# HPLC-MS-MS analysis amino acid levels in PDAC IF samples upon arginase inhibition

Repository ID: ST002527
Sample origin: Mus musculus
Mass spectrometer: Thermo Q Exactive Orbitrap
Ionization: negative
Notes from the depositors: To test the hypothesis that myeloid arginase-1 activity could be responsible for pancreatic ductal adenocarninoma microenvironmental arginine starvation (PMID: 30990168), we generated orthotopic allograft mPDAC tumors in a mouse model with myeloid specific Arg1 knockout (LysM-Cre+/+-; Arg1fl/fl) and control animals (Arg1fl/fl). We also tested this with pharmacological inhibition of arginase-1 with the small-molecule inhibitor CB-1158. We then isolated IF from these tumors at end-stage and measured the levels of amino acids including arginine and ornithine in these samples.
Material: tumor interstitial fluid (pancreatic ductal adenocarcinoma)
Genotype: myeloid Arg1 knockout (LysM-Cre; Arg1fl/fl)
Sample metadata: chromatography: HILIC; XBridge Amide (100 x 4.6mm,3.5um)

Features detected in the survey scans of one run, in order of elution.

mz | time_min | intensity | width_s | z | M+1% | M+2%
268.7788 | 11.52 | 3.2e4 | 55 | - | - | -
270.7783 | 11.52 | 3.0e4 | 49 | - | - | -
135.8947 | 11.52 | 3.0e4 | 57 | - | - | -
241.0304 | 11.52 | 2.7e4 | 88 | - | - | -
330.9557 | 11.52 | 2.4e4 | 43 | - | - | -
119.0394 | 11.52 | 2.4e4 | 37 | - | - | -
61.9899 | 11.52 | 2.0e4 | 26 | - | - | -
155.0084 | 11.52 | 1.9e4 | 12 | - | - | -
116.0759 | 11.52 | 1.3e4 | 29 | - | - | -
123.0271 | 11.52 | 1.3e4 | 26 | - | - | -
97.9757 | 11.52 | 1.3e4 | 28 | - | - | -
165.0555 | 11.52 | 1.1e4 | 9 | - | - | -
228.9933 | 11.55 | 1.4e5 | 73 | - | - | -
89.0185 | 11.55 | 4.9e4 | 23 | - | - | -
89.0345 | 11.55 | 4.7e4 | 26 | - | - | -
288.9085 | 11.55 | 3.3e4 | 31 | - | - | -
156.9856 | 11.55 | 2.6e4 | 15 | - | - | -
89.2008 | 11.55 | 2.2e4 | 9 | - | - | -
141.1926 | 11.55 | 2.2e4 | 18 | - | - | -
222.9679 | 11.55 | 1.7e4 | 56 | - | - | -
127.9985 | 11.55 | 1.6e4 | 18 | - | - | -
89.0066 | 11.55 | 1.4e4 | 46 | - | - | -
140.8404 | 11.55 | 1.4e4 | 12 | - | - | -
266.0781 | 11.55 | 1.2e4 | 12 | - | - | -
92.9280 | 11.58 | 1.4e5 | 48 | - | - | -
137.0242 | 11.58 | 3.0e4 | 15 | - | - | -
326.1108 | 11.58 | 2.1e4 | 89 | - | - | -
141.0266 | 11.58 | 2.1e4 | 17 | - | - | -
323.0284 | 11.58 | 1.2e4 | 11 | - | - | -
159.9652 | 11.58 | 1.1e4 | 25 | - | - | -
135.0298 | 11.60 | 6.2e4 | 14 | - | - | -
201.1357 | 11.60 | 4.5e4 | 31 | - | - | -
180.8403 | 11.60 | 3.1e4 | 55 | - | - | -
121.0137 | 11.60 | 1.9e4 | 46 | - | - | -
96.0092 | 11.60 | 1.4e4 | 36 | - | - | -
218.1114 | 11.60 | 1.2e4 | 20 | - | - | -
138.0870 | 11.63 | 1.1e5 | 8 | - | - | -
89.0025 | 11.63 | 9.0e4 | 6 | - | - | -
89.0155 | 11.63 | 7.1e4 | 26 | - | - | -
138.0822 | 11.63 | 2.5e4 | 12 | - | - | -
162.0491 | 11.63 | 1.5e4 | 18 | - | - | -
105.9603 | 11.63 | 1.4e4 | 20 | - | - | -
320.0475 | 11.63 | 1.4e4 | 31 | - | - | -
99.0198 | 11.63 | 1.3e4 | 52 | - | - | -
175.9532 | 11.63 | 1.2e4 | 19 | - | - | -
141.0116 | 11.65 | 6.7e4 | 41 | - | - | -
138.0508 | 11.65 | 5.1e4 | 9 | - | - | -
137.0270 | 11.65 | 1.5e4 | 64 | - | - | -
138.0864 | 11.68 | 1.5e5 | 18 | - | - | -
132.0304 | 11.68 | 7.3e4 | 128 | - | - | -
89.0341 | 11.70 | 7.3e4 | 9 | - | - | -
89.0437 | 11.70 | 4.7e4 | 12 | - | - | -
170.9023 | 11.70 | 2.4e4 | 46 | - | - | -
178.0861 | 11.70 | 2.1e4 | 29 | - | - | -
86.0252 | 11.70 | 1.6e4 | 24 | - | - | -
97.9737 | 11.70 | 1.5e4 | 76 | - | - | -
82.0414 | 11.70 | 1.3e4 | 15 | - | - | -
138.1115 | 11.73 | 6.3e4 | 9 | - | - | -
138.8525 | 11.73 | 4.7e4 | 13 | - | - | -
137.3402 | 11.73 | 4.7e4 | 33 | - | - | -
321.1596 | 11.73 | 4.1e4 | 30 | - | - | -
88.6346 | 11.73 | 3.9e4 | 11 | - | - | -
89.4171 | 11.73 | 3.9e4 | 15 | - | - | -
318.0737 | 11.73 | 3.9e4 | 28 | - | - | -
133.0185 | 11.73 | 3.8e4 | 28 | - | - | -
125.9002 | 11.73 | 3.5e4 | 14 | - | - | -
294.0285 | 11.73 | 1.9e4 | 21 | - | - | -
74.0329 | 11.73 | 1.9e4 | 33 | - | - | -
187.0612 | 11.73 | 1.7e4 | 15 | - | - | -
126.0198 | 11.73 | 1.5e4 | 41 | - | - | -
138.0979 | 11.75 | 2.9e5 | 22 | 1 | 16 | 56
196.0518 | 11.75 | 1.2e5 | 24 | - | - | -
299.1760 | 11.75 | 6.2e4 | 24 | - | - | -
198.0491 | 11.75 | 4.4e4 | 24 | - | - | -
302.0996 | 11.75 | 2.4e4 | 31 | - | - | -
174.0700 | 11.75 | 2.0e4 | 30 | - | - | -
334.0475 | 11.75 | 2.0e4 | 37 | - | - | -
130.0592 | 11.75 | 1.6e4 | 78 | - | - | -
121.0295 | 11.78 | 5.0e5 | 13 | 1 | 10 | -
137.7552 | 11.78 | 9.1e4 | 6 | - | - | -
88.8492 | 11.78 | 8.7e4 | 15 | - | - | -
138.0737 | 11.78 | 5.3e4 | 14 | - | - | -
133.0195 | 11.78 | 3.7e4 | 118 | - | - | -
60.0197 | 11.78 | 2.8e4 | 12 | - | - | -
328.9591 | 11.78 | 2.7e4 | 12 | - | - | -
219.0933 | 11.78 | 1.9e4 | 21 | - | - | -
96.9221 | 11.78 | 1.8e4 | 9 | - | - | -
235.0669 | 11.78 | 1.5e4 | 27 | - | - | -
156.0305 | 11.78 | 1.4e4 | 64 | - | - | -
236.0704 | 11.80 | 4.3e5 | 34 | - | - | -
147.0299 | 11.80 | 3.2e5 | 172 | - | - | -
138.0878 | 11.80 | 2.8e5 | 15 | - | - | -
138.1002 | 11.80 | 2.5e5 | 12 | - | - | -
138.1020 | 11.80 | 1.0e5 | 19 | - | - | -
315.0415 | 11.80 | 6.2e4 | 72 | - | - | -
192.0231 | 11.80 | 4.9e4 | 112 | - | - | -
135.0185 | 11.80 | 4.7e4 | 107 | - | - | -
223.0709 | 11.80 | 4.1e4 | 28 | - | - | -
354.1059 | 11.80 | 3.7e4 | 33 | - | - | -
138.1037 | 11.80 | 3.7e4 | 30 | - | - | -
